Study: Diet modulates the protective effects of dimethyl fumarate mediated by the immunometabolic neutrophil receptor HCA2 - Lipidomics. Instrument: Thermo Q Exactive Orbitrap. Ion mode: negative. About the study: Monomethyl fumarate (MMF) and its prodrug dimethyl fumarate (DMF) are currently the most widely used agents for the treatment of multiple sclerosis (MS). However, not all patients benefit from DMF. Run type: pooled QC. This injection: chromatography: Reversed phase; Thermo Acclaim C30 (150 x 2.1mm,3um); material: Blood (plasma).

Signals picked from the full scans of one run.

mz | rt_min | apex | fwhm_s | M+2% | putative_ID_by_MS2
1441.7941 | 1.20 | 1.9e6 | 5 | - |
1485.8206 | 1.20 | 1.8e6 | 5 | - |
1573.8716 | 1.20 | 1.7e6 | 9 | - |
1309.7171 | 1.20 | 1.2e6 | 5 | - |
1398.7716 | 1.20 | 1.2e6 | 5 | - |
1354.7457 | 1.20 | 1.1e6 | 9 | - |
1265.6907 | 1.20 | 9.3e5 | 5 | - |
269.0874 | 1.29 | 1.6e6 | 11 | - |
812.3932 | 1.29 | 9.1e5 | 8 | - |
572.2428 | 1.37 | 1.6e6 | 10 | - |
514.2838 | 1.41 | 2.4e7 | 13 | 4 |
313.0650 | 1.41 | 4.3e6 | 11 | - |
351.0118 | 1.41 | 2.7e6 | 11 | - |
335.0470 | 1.41 | 2.1e6 | 11 | - |
512.2681 | 1.41 | 1.7e6 | 11 | - |
357.0288 | 1.41 | 1.5e6 | 11 | - |
329.0388 | 1.41 | 9.1e5 | 8 | - |
291.0831 | 1.46 | 1.0e7 | 15 | - | EDTA, C10H16N2O8 [M-H]-
329.0300 | 1.46 | 7.5e6 | 13 | 3 | C16H9O8-
343.9945 | 1.55 | 9.3e6 | 38 | 2 |
498.2892 | 1.58 | 3.3e6 | 13 | - |
329.2330 | 1.58 | 2.0e6 | 16 | - |
407.2798 | 1.58 | 1.6e6 | 10 | - |
267.1599 | 1.61 | 1.0e6 | 14 | - | C15H23O4-
329.0465 | 1.63 | 2.6e6 | 10 | - |
484.2679 | 1.80 | 2.0e6 | 12 | 5 | LPC 12:0, C20H42NO7P [M+HCOO]-
265.1478 | 1.95 | 4.3e6 | 10 | 4 | C12H26O4S [M-H]-
311.1684 | 2.26 | 2.0e6 | 12 | 4 |
502.2936 | 2.26 | 1.1e6 | 14 | 6 | C25H45NO7P-
512.2988 | 2.31 | 8.7e6 | 13 | 5 | LPC 14:0, C22H46NO7P [M+HCOO]-
562.3147 | 2.31 | 3.0e6 | 14 | 7 | LPC 18:3, C26H48NO7P [M+HCOO]-
452.2779 | 2.31 | 1.8e6 | 13 | 4 |
619.2886 | 2.33 | 8.8e6 | 13 | 7 | LPI 20:4, C29H49O12P [M-H]-
391.2849 | 2.33 | 9.9e5 | 11 | - |
595.2883 | 2.38 | 1.4e6 | 15 | - | LPI 18:2, C27H49O12P [M-H]-
612.3300 | 2.46 | 2.5e7 | 13 | 6 | LPC 22:6, C30H50NO7P [M+HCOO]-
552.3089 | 2.46 | 1.6e7 | 10 | 7 | C29H47NO7P-
538.3143 | 2.46 | 1.6e7 | 16 | - |
478.2930 | 2.46 | 4.2e6 | 13 | - | C23H45NO7P-
327.2323 | 2.46 | 9.1e5 | 13 | - |
1155.6620 | 2.51 | 2.4e6 | 11 | - |
1057.6459 | 2.51 | 1.3e6 | 13 | - |
556.3247 | 2.51 | 1.1e6 | 10 | - |
588.3298 | 2.55 | 1.2e8 | 13 | 8 | LPC 20:4, C28H50NO7P [M+HCOO]-
528.3086 | 2.55 | 6.0e7 | 13 | 5 | C27H47NO7P-
1131.6615 | 2.55 | 8.9e6 | 10 | 23 |
524.2774 | 2.55 | 3.8e6 | 13 | - | LPE 22:6, C27H44NO7P [M-H]-
303.2322 | 2.55 | 3.7e6 | 16 | - |
582.2830 | 2.55 | 2.3e6 | 13 | - |
293.1787 | 2.55 | 1.9e6 | 10 | - |
1674.9922 | 2.55 | 1.3e6 | 9 | - |
656.3172 | 2.55 | 1.1e6 | 18 | - |
632.3557 | 2.55 | 1.1e6 | 16 | - |
1043.6101 | 2.55 | 9.0e5 | 14 | - |
1107.6614 | 2.61 | 2.2e7 | 13 | 24 |
1650.9930 | 2.61 | 2.3e6 | 13 | 59 |
325.1835 | 2.61 | 2.1e6 | 16 | - |
1175.6464 | 2.61 | 1.3e6 | 17 | - |
2171.3120 | 2.61 | 1.3e6 | 13 | - |
602.3456 | 2.61 | 9.3e5 | 16 | - |
564.3297 | 2.63 | 2.4e8 | 14 | 6 | C26H50NO7P [M+HCOO]-
504.3087 | 2.63 | 1.2e8 | 12 | 5 | C25H47NO7P-
1083.6614 | 2.63 | 3.9e7 | 12 | 22 |
279.2322 | 2.63 | 1.0e7 | 12 | - |
500.2774 | 2.63 | 9.0e6 | 12 | - |
1626.9904 | 2.63 | 5.6e6 | 13 | 39 |
1019.6095 | 2.63 | 2.8e6 | 12 | - |
608.3558 | 2.63 | 2.3e6 | 17 | - |
2122.3175 | 2.63 | 1.9e6 | 9 | 63 |
2146.3141 | 2.63 | 1.5e6 | 10 | 102 |
1602.9915 | 2.68 | 6.9e6 | 12 | 45 |
558.2827 | 2.68 | 6.5e6 | 15 | - |
1151.6477 | 2.68 | 3.2e6 | 11 | 28 |
578.3452 | 2.68 | 2.5e6 | 12 | - |
526.3137 | 2.68 | 2.2e6 | 15 | - |
476.2772 | 2.72 | 1.0e7 | 13 | 4 | LPE 18:2, C23H44NO7P [M-H]-
632.3173 | 2.72 | 2.4e6 | 17 | - | C28H52NNaO11P-
995.6104 | 2.72 | 2.0e6 | 10 | - |
1670.9791 | 2.72 | 1.2e6 | 11 | 55 |
534.2826 | 2.75 | 5.8e6 | 15 | - |
571.2878 | 2.75 | 1.3e6 | 14 | - | LPI 16:0, C25H49O12P [M-H]-
552.3300 | 2.84 | 1.3e6 | 13 | - |
621.3037 | 2.84 | 1.0e6 | 20 | - | LPI 20:3, C29H51O12P [M-H]-
1059.6625 | 2.87 | 1.2e6 | 10 | - |
590.3458 | 2.92 | 1.8e7 | 16 | 7 |
530.3245 | 2.92 | 1.1e7 | 16 | 6 |
614.3457 | 2.92 | 1.1e7 | 14 | 7 | LPC 22:5, C30H52NO7P [M+HCOO]-
554.3244 | 2.92 | 6.5e6 | 14 | - |
597.3039 | 2.92 | 1.0e6 | 11 | - | LPI 18:1, C27H51O12P [M-H]-
339.1992 | 2.96 | 1.6e6 | 20 | - |
526.2926 | 3.02 | 1.3e6 | 12 | - |
540.3298 | 3.11 | 3.8e8 | 12 | 5 |
480.3086 | 3.11 | 1.2e8 | 12 | 5 |
1035.6622 | 3.11 | 7.4e7 | 12 | 17 |
1530.9917 | 3.11 | 1.6e7 | 12 | 42 |
2027.3206 | 3.11 | 6.3e6 | 12 | - |
255.2326 | 3.11 | 5.2e6 | 12 | - |
554.3449 | 3.11 | 3.3e6 | 12 | - |
584.3558 | 3.11 | 3.2e6 | 12 | - | C27H55NO10P-
1103.6480 | 3.11 | 3.0e6 | 15 | - |
1598.9776 | 3.11 | 2.5e6 | 12 | - |
608.3172 | 3.11 | 2.4e6 | 26 | - |
1085.6769 | 3.11 | 2.3e6 | 23 | - |
2053.3393 | 3.11 | 1.9e6 | 12 | - |
1049.6758 | 3.11 | 1.3e6 | 9 | - |
530.3017 | 3.11 | 9.2e5 | 18 | - |
1581.0042 | 3.11 | 8.7e5 | 9 | - |
1557.0072 | 3.16 | 3.4e6 | 15 | 33 |
947.6102 | 3.16 | 1.4e6 | 12 | - |
1061.6776 | 3.22 | 1.8e7 | 16 | 16 |
452.2773 | 3.22 | 1.0e7 | 13 | - |
1068.7216 | 3.22 | 3.2e6 | 16 | - |
1583.0213 | 3.22 | 2.9e6 | 13 | - |
973.6250 | 3.22 | 1.7e6 | 19 | - |
616.3611 | 3.22 | 1.6e6 | 13 | - | LPC 22:4, C30H54NO7P [M+HCOO]-
1129.6640 | 3.22 | 1.3e6 | 16 | - |
556.3387 | 3.22 | 1.0e6 | 10 | - | C29H51NO7P-
2078.3451 | 3.22 | 9.1e5 | 15 | - |
566.3454 | 3.27 | 1.6e8 | 13 | 6 | C26H52NO7P [M+HCOO]-
506.3242 | 3.27 | 8.8e7 | 13 | 5 |
573.3891 | 3.27 | 2.0e7 | 17 | 7 |
1087.6930 | 3.27 | 1.9e7 | 13 | 20 |
513.3680 | 3.27 | 1.3e7 | 13 | 5 |
281.2479 | 3.27 | 6.8e6 | 13 | - |
510.2826 | 3.27 | 5.8e6 | 13 | - |
1094.7369 | 3.27 | 5.7e6 | 13 | - |
1609.0383 | 3.27 | 2.6e6 | 10 | - |
610.3715 | 3.27 | 1.6e6 | 13 | - |
580.3612 | 3.27 | 1.4e6 | 17 | - |
572.3829 | 3.27 | 1.4e6 | 19 | - |
288.2918 | 3.27 | 9.2e5 | 22 | - |
1651.0094 | 3.27 | 8.6e5 | 19 | - |
1155.6806 | 3.33 | 2.1e6 | 13 | 15 |
634.3333 | 3.33 | 2.1e6 | 13 | - |
1006.6849 | 3.33 | 1.1e6 | 13 | - |
478.2931 | 3.38 | 6.3e6 | 12 | - | LPE 18:1, C23H46NO7P [M-H]-
485.3371 | 3.38 | 5.4e6 | 15 | - |
536.2988 | 3.38 | 3.5e6 | 12 | - |
543.3408 | 3.38 | 3.2e6 | 27 | - |
473.2816 | 3.38 | 1.1e6 | 12 | - |
592.3619 | 3.47 | 3.3e6 | 14 | 7 | LPC 20:2, C28H54NO7P [M+HCOO]-
532.3405 | 3.47 | 2.4e6 | 14 | 6 |
655.4217 | 3.52 | 3.5e6 | 11 | 11 |
466.3300 | 3.57 | 2.2e6 | 14 | 4 | C23H49NO6P-
526.3514 | 3.57 | 1.8e6 | 14 | 5 | C25H53NO8P-
554.3464 | 3.62 | 3.7e6 | 14 | 6 |
494.3252 | 3.62 | 1.7e6 | 14 | 4 | C24H49NO7P-
660.1684 | 3.66 | 1.5e6 | 21 | 10 |
570.1724 | 3.66 | 1.1e6 | 21 | 8 |
492.3462 | 3.71 | 1.1e6 | 13 | - |
552.3676 | 3.71 | 8.6e5 | 13 | - |
599.3208 | 3.76 | 6.6e6 | 11 | 6 | LPI 18:0, C27H53O12P [M-H]-
568.3616 | 3.98 | 2.5e8 | 12 | 6 |
508.3402 | 3.98 | 1.4e8 | 12 | 5 | C25H51NO7P-
1091.7253 | 3.98 | 4.4e7 | 12 | 21 |
1615.0862 | 3.98 | 1.2e7 | 9 | 46 |
283.2638 | 3.98 | 1.2e7 | 12 | 2 |
1159.7124 | 3.98 | 5.4e6 | 12 | 24 |
2138.4441 | 3.98 | 4.4e6 | 9 | 85 |
1683.0752 | 3.98 | 4.2e6 | 12 | 41 |
636.3493 | 3.98 | 3.6e6 | 22 | 7 |
2662.8040 | 3.98 | 2.8e6 | 12 | - |
582.3772 | 3.98 | 2.4e6 | 12 | - |
1227.6990 | 3.98 | 2.4e6 | 22 | 24 |
2206.4283 | 3.98 | 2.3e6 | 9 | 79 |
2730.7849 | 3.98 | 2.2e6 | 9 | - |
1751.0611 | 3.98 | 1.7e6 | 12 | 56 |
612.3881 | 3.98 | 1.7e6 | 12 | 9 |
2274.4159 | 3.98 | 8.8e5 | 12 | 75 |
1117.7417 | 4.03 | 1.2e6 | 11 | 21 |
568.4085 | 4.03 | 1.1e6 | 12 | - |
508.3013 | 4.03 | 9.0e5 | 12 | - |
480.3092 | 4.08 | 1.5e7 | 12 | 3 |
538.3146 | 4.08 | 9.7e6 | 14 | - |
594.3771 | 4.08 | 3.9e6 | 12 | 7 |
534.3559 | 4.08 | 3.4e6 | 12 | - | C27H53NO7P-
1003.6738 | 4.08 | 3.0e6 | 12 | 16 |
1527.0348 | 4.08 | 8.8e5 | 12 | - |
704.3375 | 4.12 | 1.2e6 | 28 | - |
1295.6867 | 4.12 | 9.3e5 | 24 | - |
582.3807 | 4.39 | 1.8e6 | 11 | 6 | LPC 19:0, C27H56NO7P [M+HCOO]-
522.3589 | 4.39 | 1.3e6 | 11 | 5 | C26H53NO7P-
501.3168 | 4.59 | 8.3e5 | 15 | 6 |
477.3066 | 4.65 | 8.6e5 | 10 | 4 |
596.3957 | 4.83 | 1.2e6 | 11 | 6 | LPC 20:0, C28H58NO7P [M+HCOO]-
536.3741 | 4.83 | 9.5e5 | 9 | 5 | C27H55NO7P-
550.2822 | 5.01 | 1.4e6 | 13 | - |
465.3044 | 5.03 | 9.0e7 | 12 | 3 |
533.2919 | 5.03 | 4.3e6 | 12 | 4 |
953.5990 | 5.03 | 4.3e6 | 7 | 25 |
601.2795 | 5.03 | 1.5e6 | 12 | 6 |
1021.5865 | 5.03 | 1.5e6 | 7 | 28 |
1089.5734 | 5.03 | 1.3e6 | 7 | 22 |
931.6177 | 5.03 | 1.2e6 | 7 | 26 |
669.2675 | 5.07 | 1.1e6 | 12 | 11 |
913.5862 | 5.21 | 1.3e6 | 9 | - |
915.6014 | 5.24 | 4.2e6 | 8 | 20 |
961.6075 | 5.24 | 1.2e6 | 8 | 23 |
951.5783 | 5.24 | 8.8e5 | 8 | 44 |
479.3209 | 5.31 | 2.1e6 | 10 | 4 |
